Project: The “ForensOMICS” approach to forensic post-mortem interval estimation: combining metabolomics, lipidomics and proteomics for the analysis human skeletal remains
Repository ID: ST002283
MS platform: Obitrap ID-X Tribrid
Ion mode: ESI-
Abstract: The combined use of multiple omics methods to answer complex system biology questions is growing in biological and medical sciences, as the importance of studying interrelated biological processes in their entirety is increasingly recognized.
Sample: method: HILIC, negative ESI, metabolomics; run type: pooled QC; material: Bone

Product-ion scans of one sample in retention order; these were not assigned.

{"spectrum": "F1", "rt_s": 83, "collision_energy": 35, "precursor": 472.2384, "data": {"185.0380": 80, "215.1240": 64, "261.2610": 72, "318.1782": 79, "349.7454": 100, "402.3977": 75, "461.7926": 82}}

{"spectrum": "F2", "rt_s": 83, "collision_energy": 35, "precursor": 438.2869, "data": {"202.9180": 85, "342.7943": 88, "356.8355": 89, "381.1169": 100, "406.2690": 86}}

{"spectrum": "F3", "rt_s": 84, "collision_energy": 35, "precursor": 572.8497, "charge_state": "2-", "data": {"107.4076": 9, "144.3971": 11, "153.2617": 9, "173.4078": 100, "174.0559": 10, "174.9554": 12, "176.8972": 9, "217.2388": 12, "268.3263": 9, "307.0964": 13, "385.0207": 11, "385.0493": 11, "392.5139": 11, "509.5308": 12, "526.3347": 22, "656.8307": 10, "1005.1710": 14, "1039.2661": 11}}

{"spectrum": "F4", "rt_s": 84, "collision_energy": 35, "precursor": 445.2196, "data": {"68.9952": 39, "100.9316": 4, "104.9532": 8, "112.9849": 100, "115.9732": 4, "140.0425": 4, "146.8397": 4, "161.1172": 4, "162.0714": 4, "180.1254": 4, "263.8337": 4, "439.1292": 4}}

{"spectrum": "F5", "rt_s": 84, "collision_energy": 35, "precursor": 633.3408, "data": {"86.9375": 89, "101.0689": 98, "159.8620": 84, "179.1350": 81, "223.0761": 100, "296.2156": 92, "314.3516": 79, "346.2313": 87, "372.9018": 92, "471.3413": 97, "489.7017": 89}}

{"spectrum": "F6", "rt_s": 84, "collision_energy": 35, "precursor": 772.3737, "data": {"89.9196": 30, "93.9055": 26, "100.9328": 40, "158.9742": 73, "256.9757": 50, "285.7814": 58, "308.7533": 54, "342.8255": 59, "594.3812": 100, "643.1364": 64}}

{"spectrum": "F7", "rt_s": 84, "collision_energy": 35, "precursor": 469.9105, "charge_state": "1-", "data": {"104.1079": 44, "117.0669": 38, "129.9751": 100, "265.8888": 49, "279.2744": 42, "311.8764": 56, "456.1283": 39}}

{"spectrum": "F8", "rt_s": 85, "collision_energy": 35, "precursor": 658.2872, "data": {"100.9328": 7, "103.9255": 3, "158.9745": 4, "209.9223": 3, "221.7425": 3, "302.6801": 4, "375.2375": 12, "428.3662": 3, "462.2850": 8, "480.2951": 100, "604.2954": 3, "612.3914": 61}}

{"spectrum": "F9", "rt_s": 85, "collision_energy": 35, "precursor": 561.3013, "data": {"76.0568": 97, "77.9578": 81, "81.9591": 85, "112.9851": 100, "225.2528": 89}}

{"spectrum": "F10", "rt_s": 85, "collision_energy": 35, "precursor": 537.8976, "data": {"129.9753": 100, "271.0129": 50, "273.2770": 55, "470.1800": 50}}

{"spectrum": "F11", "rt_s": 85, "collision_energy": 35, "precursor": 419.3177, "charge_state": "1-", "data": {"89.0238": 100, "121.1218": 7, "149.1669": 7, "163.9922": 7, "197.1153": 8, "357.2817": 36, "375.2733": 13}}

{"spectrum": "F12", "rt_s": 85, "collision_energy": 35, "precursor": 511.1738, "data": {"102.9562": 31, "225.9992": 12, "238.9307": 16, "292.1364": 9, "306.9175": 18, "311.0306": 11, "315.0613": 25, "333.0717": 100, "465.1684": 62}}

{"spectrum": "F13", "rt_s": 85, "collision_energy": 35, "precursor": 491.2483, "data": {"100.9330": 100, "109.1300": 6, "115.9200": 54, "116.9356": 7, "150.0130": 8, "158.9747": 72, "404.8533": 7, "445.3509": 8}}

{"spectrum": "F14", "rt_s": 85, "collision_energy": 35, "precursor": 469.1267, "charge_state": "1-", "data": {"112.9851": 39, "122.9962": 28, "318.1809": 27, "333.0712": 100, "395.4403": 29, "423.1224": 83}}

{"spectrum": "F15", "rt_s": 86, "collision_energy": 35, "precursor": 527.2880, "data": {"77.9368": 16, "93.0854": 17, "93.9282": 21, "112.9846": 23, "123.9834": 17, "127.1008": 17, "130.8990": 16, "135.0983": 20, "173.0125": 17, "178.8319": 17, "186.9285": 84, "254.9155": 100, "322.9030": 81, "390.8896": 36, "391.2318": 82, "481.2826": 62}}

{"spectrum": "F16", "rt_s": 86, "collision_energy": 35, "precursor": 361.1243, "data": {"61.9878": 100, "109.0418": 12, "112.9587": 9, "170.1592": 9, "257.7602": 9, "294.0787": 10, "298.1625": 12}}

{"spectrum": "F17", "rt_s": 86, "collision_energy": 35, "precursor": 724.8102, "data": {"122.1327": 82, "150.8876": 87, "188.8358": 86, "190.2308": 100, "201.9337": 84, "280.0159": 90, "535.7192": 87, "579.2255": 94, "676.8525": 85}}

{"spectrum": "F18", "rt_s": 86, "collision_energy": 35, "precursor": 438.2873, "data": {"107.1092": 78, "126.9710": 89, "144.8803": 74, "167.1477": 100, "273.7188": 78, "323.9033": 83}}

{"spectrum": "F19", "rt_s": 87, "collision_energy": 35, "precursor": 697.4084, "data": {"125.8679": 76, "343.6783": 68, "407.3665": 75, "462.1815": 72, "480.3581": 100}}

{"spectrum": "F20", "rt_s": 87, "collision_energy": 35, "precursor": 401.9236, "data": {"129.9750": 100, "195.0706": 38, "201.1158": 53, "204.0382": 38, "387.2245": 45, "397.2556": 42}}

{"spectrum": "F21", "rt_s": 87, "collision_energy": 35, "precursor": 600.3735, "data": {"364.1553": 49, "480.2928": 72, "508.3273": 75, "554.3696": 100}}

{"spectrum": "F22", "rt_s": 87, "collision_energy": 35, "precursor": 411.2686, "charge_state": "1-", "data": {"66.2353": 17, "83.6553": 18, "94.9490": 16, "105.5387": 17, "123.6213": 15, "126.3128": 15, "148.7138": 16, "159.4155": 17, "161.7730": 17, "173.4012": 70, "173.4105": 100, "269.7222": 19, "304.7508": 17, "306.5406": 18}}

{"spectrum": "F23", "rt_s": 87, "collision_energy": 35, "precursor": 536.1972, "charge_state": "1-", "data": {"88.1005": 25, "97.0090": 25, "225.9988": 55, "328.6631": 25, "358.0949": 100, "490.1934": 84}}

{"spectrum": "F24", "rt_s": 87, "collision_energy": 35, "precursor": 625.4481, "data": {"126.1653": 25, "133.0455": 27, "158.9752": 31, "220.1458": 30, "221.1535": 66, "236.1039": 53, "293.1745": 100, "315.0609": 37, "446.5249": 29, "447.1588": 47, "472.0035": 26, "557.5952": 31}}

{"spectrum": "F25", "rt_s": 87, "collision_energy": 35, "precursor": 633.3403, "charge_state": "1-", "data": {"90.0829": 78, "108.1443": 87, "118.1563": 88, "118.8899": 79, "128.9119": 80, "129.9989": 85, "301.2355": 92, "524.5211": 85, "582.1118": 100}}

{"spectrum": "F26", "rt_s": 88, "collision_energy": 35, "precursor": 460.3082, "data": {"87.0664": 33, "135.8872": 39, "144.0147": 41, "224.9443": 32, "239.0004": 34, "414.1874": 100}}

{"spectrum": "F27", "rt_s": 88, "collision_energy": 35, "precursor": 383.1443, "data": {"67.0938": 72, "84.0085": 100, "141.1837": 81, "230.9473": 86, "279.9373": 76, "313.1201": 76, "335.8549": 70}}

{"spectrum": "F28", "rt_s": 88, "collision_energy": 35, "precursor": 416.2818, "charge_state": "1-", "data": {"84.0085": 100, "106.0950": 31, "158.1032": 37, "235.8177": 37, "344.2575": 35, "405.6885": 34}}

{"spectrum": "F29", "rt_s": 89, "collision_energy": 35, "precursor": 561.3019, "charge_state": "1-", "data": {"80.8973": 92, "156.1481": 88, "218.9000": 94, "304.3304": 99, "440.2861": 87, "442.4301": 100, "518.4404": 86}}

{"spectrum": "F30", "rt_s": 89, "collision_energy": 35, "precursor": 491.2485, "data": {"100.9330": 84, "112.0977": 11, "115.9201": 60, "158.9746": 100, "205.7858": 11, "209.2125": 9, "296.8830": 11, "316.8178": 13, "331.2661": 19, "440.9717": 10, "443.0386": 11, "464.7321": 10}}

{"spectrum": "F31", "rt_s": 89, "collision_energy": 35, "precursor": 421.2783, "data": {"89.0238": 100, "331.2659": 7, "357.2818": 46, "375.2734": 16}}

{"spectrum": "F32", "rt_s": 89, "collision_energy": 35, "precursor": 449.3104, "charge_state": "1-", "data": {"70.1232": 10, "74.8461": 11, "95.3166": 12, "96.9959": 10, "107.4510": 11, "107.4606": 10, "168.3685": 10, "173.4043": 100, "236.6175": 13, "280.9353": 14}}

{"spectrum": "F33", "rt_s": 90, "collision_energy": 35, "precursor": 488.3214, "data": {"112.9851": 100, "190.8528": 58, "279.9655": 64, "340.1753": 66}}

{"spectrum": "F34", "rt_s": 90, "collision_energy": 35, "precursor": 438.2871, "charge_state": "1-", "data": {"86.3051": 16, "96.5332": 19, "107.2212": 16, "107.4756": 17, "112.1396": 20, "112.4183": 20, "172.0284": 20, "173.4091": 100, "210.7089": 17, "249.5160": 18, "318.2263": 20}}

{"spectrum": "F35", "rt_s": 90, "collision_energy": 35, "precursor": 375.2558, "data": {"102.9559": 100, "112.9533": 84, "175.8658": 90, "222.8208": 81, "251.0159": 93, "255.8971": 87}}

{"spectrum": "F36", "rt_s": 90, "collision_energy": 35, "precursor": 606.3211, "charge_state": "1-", "data": {"75.8994": 95, "104.0239": 85, "147.0180": 100, "163.9701": 94, "175.1641": 85, "218.9203": 92, "271.7144": 93, "366.1977": 87}}

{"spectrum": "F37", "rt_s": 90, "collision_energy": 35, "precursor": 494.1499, "data": {"105.9350": 86, "141.8755": 89, "162.8752": 80, "180.0627": 100, "198.1942": 86, "345.9514": 98, "453.8308": 87, "480.3246": 91}}

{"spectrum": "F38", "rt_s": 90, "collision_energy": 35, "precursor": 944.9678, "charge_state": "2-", "data": {"173.4019": 100, "173.4109": 68, "187.4487": 24, "198.3946": 20, "210.2543": 27, "225.5412": 23, "461.8825": 29, "595.6418": 27}}

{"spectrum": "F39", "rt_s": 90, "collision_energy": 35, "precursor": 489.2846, "data": {"68.9952": 31, "112.9849": 100}}

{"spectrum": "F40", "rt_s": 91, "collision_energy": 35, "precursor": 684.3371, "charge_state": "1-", "data": {"80.0155": 4, "100.9938": 3, "112.9848": 100, "126.9056": 3, "160.9095": 4, "287.9416": 4, "327.7398": 4, "487.9766": 4, "664.6710": 4}}

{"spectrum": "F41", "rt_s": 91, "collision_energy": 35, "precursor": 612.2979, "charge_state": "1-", "data": {"112.9849": 100, "138.9746": 4, "144.9219": 4, "158.0692": 4, "208.2600": 4, "379.8203": 4, "404.3584": 4, "420.9963": 4}}

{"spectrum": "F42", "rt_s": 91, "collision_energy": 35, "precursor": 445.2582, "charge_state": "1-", "data": {"68.9952": 39, "112.9849": 100, "113.9883": 9}}

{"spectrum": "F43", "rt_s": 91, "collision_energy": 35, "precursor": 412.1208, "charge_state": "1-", "data": {"68.9952": 37, "112.9849": 100}}

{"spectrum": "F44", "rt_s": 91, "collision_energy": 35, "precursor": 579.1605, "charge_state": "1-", "data": {"78.0059": 13, "99.8630": 14, "104.8601": 16, "112.9849": 100, "261.2622": 14, "280.7764": 15, "298.3224": 17, "333.3405": 19, "407.2419": 16, "408.9750": 18, "445.4307": 16, "522.5645": 14, "525.9308": 17}}

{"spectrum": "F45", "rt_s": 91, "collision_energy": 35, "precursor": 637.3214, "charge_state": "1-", "data": {"83.0714": 15, "112.9850": 100, "226.8841": 14, "244.9268": 17, "397.4663": 15}}

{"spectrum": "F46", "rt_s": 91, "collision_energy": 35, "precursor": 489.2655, "data": {"68.9952": 30, "112.9849": 100}}

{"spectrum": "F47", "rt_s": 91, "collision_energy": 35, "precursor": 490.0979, "data": {"68.9953": 41, "112.9849": 100, "113.9569": 9, "127.0572": 8, "143.8226": 8, "145.1515": 11, "183.0257": 7, "377.7244": 8}}

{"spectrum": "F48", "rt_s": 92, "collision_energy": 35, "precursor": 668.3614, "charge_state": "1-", "data": {"112.9851": 100, "136.1698": 62, "356.0450": 71, "427.8237": 76, "583.5745": 74}}

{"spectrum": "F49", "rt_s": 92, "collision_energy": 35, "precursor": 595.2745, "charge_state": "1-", "data": {"112.9850": 100, "136.8666": 47, "261.7572": 51, "265.8916": 49, "325.9413": 52, "391.3279": 50, "408.4395": 60, "427.9960": 64}}

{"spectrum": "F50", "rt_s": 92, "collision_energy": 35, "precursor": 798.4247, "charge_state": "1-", "data": {"88.8823": 30, "110.0505": 38, "112.9847": 51, "125.8500": 51, "129.1064": 52, "142.9969": 47, "150.8235": 50, "220.1786": 67, "405.7463": 68, "470.5662": 100, "478.9792": 81, "549.9714": 65, "561.8749": 82, "669.9022": 76}}

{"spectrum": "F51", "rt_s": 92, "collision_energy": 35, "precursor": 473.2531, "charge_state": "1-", "data": {"68.9952": 34, "81.0801": 3, "84.9358": 4, "85.1098": 3, "89.0167": 4, "112.9849": 100, "145.0356": 3, "164.0542": 3, "200.0193": 3, "405.6707": 4}}

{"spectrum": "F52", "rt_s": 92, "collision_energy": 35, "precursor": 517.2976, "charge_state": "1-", "data": {"112.9849": 100, "114.0514": 7, "131.1051": 6, "232.1902": 6, "321.3828": 7, "329.6848": 7, "425.0298": 6}}

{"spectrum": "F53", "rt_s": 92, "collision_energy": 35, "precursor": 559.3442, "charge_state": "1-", "data": {"112.9850": 100, "113.9879": 9, "177.1322": 9, "197.8481": 9, "217.8529": 10, "243.0783": 11, "510.9307": 9}}

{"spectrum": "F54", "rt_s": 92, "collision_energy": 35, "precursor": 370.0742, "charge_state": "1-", "data": {"68.9952": 54, "112.9850": 100, "179.9008": 5, "258.2184": 5}}

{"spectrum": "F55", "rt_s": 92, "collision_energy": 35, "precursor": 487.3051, "data": {"68.9952": 33, "112.9849": 100, "118.0843": 8, "383.0646": 9}}

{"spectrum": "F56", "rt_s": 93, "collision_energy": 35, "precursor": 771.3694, "data": {"96.1980": 5, "100.8180": 5, "107.4770": 8, "112.3339": 6, "125.3625": 8, "163.6659": 7, "173.4023": 100, "173.4118": 45, "175.2775": 8, "181.6281": 8, "226.6509": 8, "307.6878": 8, "771.3677": 40}}

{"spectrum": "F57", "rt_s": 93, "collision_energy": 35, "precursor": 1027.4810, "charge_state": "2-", "data": {"173.4060": 100, "180.1340": 4, "187.2053": 5, "204.4111": 5, "232.5873": 5, "282.1632": 5, "323.6774": 5, "1027.4780": 8, "1691.1514": 7, "1730.3744": 7}}

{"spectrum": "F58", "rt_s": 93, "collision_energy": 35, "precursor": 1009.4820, "data": {"221.2262": 70, "231.2110": 64, "244.8591": 65, "259.0139": 81, "264.1236": 79, "343.7593": 83, "393.0389": 82, "401.7377": 80, "471.8437": 86, "750.1819": 96, "927.0016": 100}}

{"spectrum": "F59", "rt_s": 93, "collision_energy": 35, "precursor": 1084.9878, "data": {"103.9295": 46, "122.9764": 49, "231.2898": 74, "346.8470": 80, "396.2487": 75, "609.4396": 94, "694.4160": 87, "927.0848": 100}}

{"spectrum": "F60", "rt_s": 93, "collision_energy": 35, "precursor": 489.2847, "data": {"68.9952": 36, "112.9850": 100, "162.8150": 4, "165.8654": 4, "240.2977": 5, "353.1425": 5, "388.0291": 5, "393.4424": 4}}

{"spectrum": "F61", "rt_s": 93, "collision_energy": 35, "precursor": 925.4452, "data": {"151.9527": 13, "153.1028": 14, "262.2696": 17, "635.4062": 18, "761.0833": 20, "911.0860": 18, "925.4408": 100}}

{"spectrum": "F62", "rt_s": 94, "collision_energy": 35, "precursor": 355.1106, "data": {"68.9952": 42, "73.0094": 6, "102.9783": 7, "112.9849": 100, "206.1546": 7, "241.9756": 8, "263.8608": 8}}

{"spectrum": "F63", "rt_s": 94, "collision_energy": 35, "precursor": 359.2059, "data": {"68.9952": 31, "112.9850": 100, "145.9119": 15, "152.9396": 20, "182.0745": 19, "187.0967": 25, "217.7956": 20, "240.0455": 18}}

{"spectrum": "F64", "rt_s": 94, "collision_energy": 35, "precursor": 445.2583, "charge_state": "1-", "data": {"68.9952": 38, "112.9849": 100}}

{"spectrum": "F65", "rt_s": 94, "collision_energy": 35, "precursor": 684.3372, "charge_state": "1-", "data": {"112.9848": 100, "145.0583": 19, "149.0750": 21, "149.8068": 22, "211.9205": 23, "281.1710": 19, "507.8773": 25}}

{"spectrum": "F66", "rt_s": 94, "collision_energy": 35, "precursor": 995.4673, "data": {"102.8503": 45, "114.8658": 48, "170.8889": 67, "202.0199": 77, "241.7899": 67, "493.9464": 86, "619.9584": 100, "705.2109": 86, "743.9491": 88}}

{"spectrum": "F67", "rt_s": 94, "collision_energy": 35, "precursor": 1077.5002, "data": {"118.1573": 36, "207.0616": 43, "251.2285": 45, "320.2930": 45, "867.0176": 57, "1071.3047": 52, "1077.5093": 100}}

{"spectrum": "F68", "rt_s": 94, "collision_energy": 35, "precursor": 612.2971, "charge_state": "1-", "data": {"87.0957": 21, "112.9850": 100, "169.9384": 21, "224.7508": 19, "284.0534": 19, "459.3729": 19}}

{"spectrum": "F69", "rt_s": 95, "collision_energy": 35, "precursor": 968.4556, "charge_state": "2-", "data": {"173.4071": 100, "187.2137": 8, "288.8759": 8, "289.5499": 8, "341.6424": 7, "403.1980": 8, "446.9382": 8, "572.9395": 9, "645.8702": 7, "647.6901": 10, "664.3953": 8, "945.4528": 8}}

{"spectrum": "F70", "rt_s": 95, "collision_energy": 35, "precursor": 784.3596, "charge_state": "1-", "data": {"92.0529": 18, "97.0623": 17, "100.9071": 17, "109.0634": 21, "116.9617": 23, "334.9642": 31, "354.3305": 35, "393.8065": 40, "398.9326": 39, "480.4823": 32, "480.9936": 42, "556.4929": 40, "685.2213": 35, "784.3638": 100}}

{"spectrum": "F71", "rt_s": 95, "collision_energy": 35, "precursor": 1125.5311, "data": {"114.8696": 54, "119.9332": 56, "128.9231": 71, "160.1311": 64, "243.7480": 79, "345.6786": 80, "465.7411": 100, "953.8495": 97, "986.4317": 97, "1046.5403": 92}}

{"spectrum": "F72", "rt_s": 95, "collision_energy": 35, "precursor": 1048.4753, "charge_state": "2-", "data": {"157.1084": 13, "171.6934": 18, "173.4034": 100, "186.5383": 18, "305.8838": 15, "311.6903": 14, "315.4647": 16, "326.5005": 17, "927.9568": 19, "1002.4916": 23, "1012.9178": 19, "1445.5372": 19, "1543.3239": 20, "1652.5601": 19, "1911.1053": 21, "1970.5662": 19}}

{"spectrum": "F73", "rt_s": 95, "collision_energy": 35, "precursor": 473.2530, "data": {"68.9952": 32, "109.0545": 4, "112.9850": 100, "237.1166": 4, "414.8840": 5, "461.4330": 5, "463.4535": 4}}

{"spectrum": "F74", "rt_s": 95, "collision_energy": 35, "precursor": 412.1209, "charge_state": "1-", "data": {"68.9952": 44, "112.9849": 100, "158.9334": 4, "168.9883": 7, "227.2373": 4, "243.9994": 4, "264.8862": 4}}
